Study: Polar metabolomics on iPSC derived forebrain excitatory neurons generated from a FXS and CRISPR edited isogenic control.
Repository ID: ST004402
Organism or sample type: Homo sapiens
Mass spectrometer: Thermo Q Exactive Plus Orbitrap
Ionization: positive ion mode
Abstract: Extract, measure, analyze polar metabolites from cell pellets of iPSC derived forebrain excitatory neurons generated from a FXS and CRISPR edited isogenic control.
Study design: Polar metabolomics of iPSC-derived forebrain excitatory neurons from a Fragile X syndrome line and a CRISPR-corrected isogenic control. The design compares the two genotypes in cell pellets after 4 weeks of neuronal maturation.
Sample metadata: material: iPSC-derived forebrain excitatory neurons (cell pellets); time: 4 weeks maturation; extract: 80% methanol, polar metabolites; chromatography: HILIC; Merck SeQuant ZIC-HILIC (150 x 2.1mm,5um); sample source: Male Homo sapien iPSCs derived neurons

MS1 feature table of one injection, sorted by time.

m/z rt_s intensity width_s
235.080 810 2.5e4 94
398.264 810 2.4e4 36
140.997 810 2.4e4 35
96.081 811 2.4e5 91
229.166 811 3.7e4 42
162.112 811 2.4e4 22
149.013 811 2.4e4 26
137.107 813 2.4e4 16
251.200 813 1.7e4 16
358.233 814 2.7e4 23
163.098 814 2.5e4 26
100.112 816 4.0e5 9
118.091 816 6.7e4 48
212.105 816 5.3e4 126
159.100 816 3.7e4 65
316.961 816 2.4e4 17
115.054 816 2.4e4 44
238.144 816 2.4e4 33
285.200 816 2.3e4 44
171.157 816 2.1e4 17
105.954 817 2.9e4 96
105.074 817 2.4e4 22
212.164 817 2.4e4 10
278.202 817 2.4e4 16
354.866 819 2.4e4 7
107.049 819 2.2e4 22
251.070 819 2.0e4 19
198.124 819 1.6e4 10
74.094 820 8.1e4 7
123.081 820 3.2e4 103
146.137 820 2.2e4 22
166.098 821 3.1e4 107
180.904 821 2.0e4 13
209.154 821 1.9e4 10
183.168 821 1.7e4 7
341.880 823 2.5e4 17
299.949 823 2.5e4 48
106.053 823 2.3e4 41
95.061 824 3.9e5 17
252.144 824 2.8e4 51
153.091 824 2.1e4 7
211.144 824 2.0e4 17
74.103 826 3.3e4 33
195.968 826 2.8e4 32
108.081 826 2.5e4 22
160.116 826 2.2e4 60
228.196 826 2.1e4 9
280.984 826 1.8e4 26
100.112 827 4.5e5 12
222.920 827 7.0e4 110
118.083 827 5.4e4 16
276.974 827 3.4e4 182
128.144 827 3.0e4 125
181.122 827 1.8e4 12
360.912 827 1.8e4 17
238.180 829 2.4e4 38
277.967 829 2.4e4 26
149.013 829 1.9e4 16
158.137 829 1.9e4 12
131.082 830 2.6e4 89
226.904 830 2.4e4 36
84.056 830 2.2e4 10
116.962 830 2.1e4 16
83.061 832 2.5e5 110
211.200 832 3.3e4 83
172.146 832 2.8e4 65
185.128 832 2.5e4 25
326.280 832 2.4e4 39
340.884 832 2.3e4 32
164.070 832 1.6e4 16
128.954 833 3.3e5 148
140.071 833 2.9e4 22
97.085 833 1.9e4 19
113.060 835 2.4e4 20
155.107 835 2.3e4 16
168.065 835 1.5e4 7
376.848 836 2.9e4 15
146.165 836 2.5e4 26
213.215 836 2.3e4 17
146.154 836 1.9e4 51
354.867 836 1.8e4 10
220.920 837 2.2e4 12
316.961 837 2.0e4 26
130.050 839 3.6e4 121
180.138 839 2.2e4 35
220.887 839 2.1e4 7
122.060 839 2.1e4 28
116.127 839 1.9e4 23
118.082 840 6.5e4 28
123.092 840 2.3e4 20
182.085 840 2.3e4 25
104.037 840 1.9e4 15
95.061 842 3.8e5 9
107.049 843 2.4e4 17
216.123 843 1.5e4 10
204.007 845 3.2e4 78
297.242 845 1.8e4 16
226.936 845 1.5e4 10
115.123 846 2.2e5 20
120.056 846 2.3e4 16
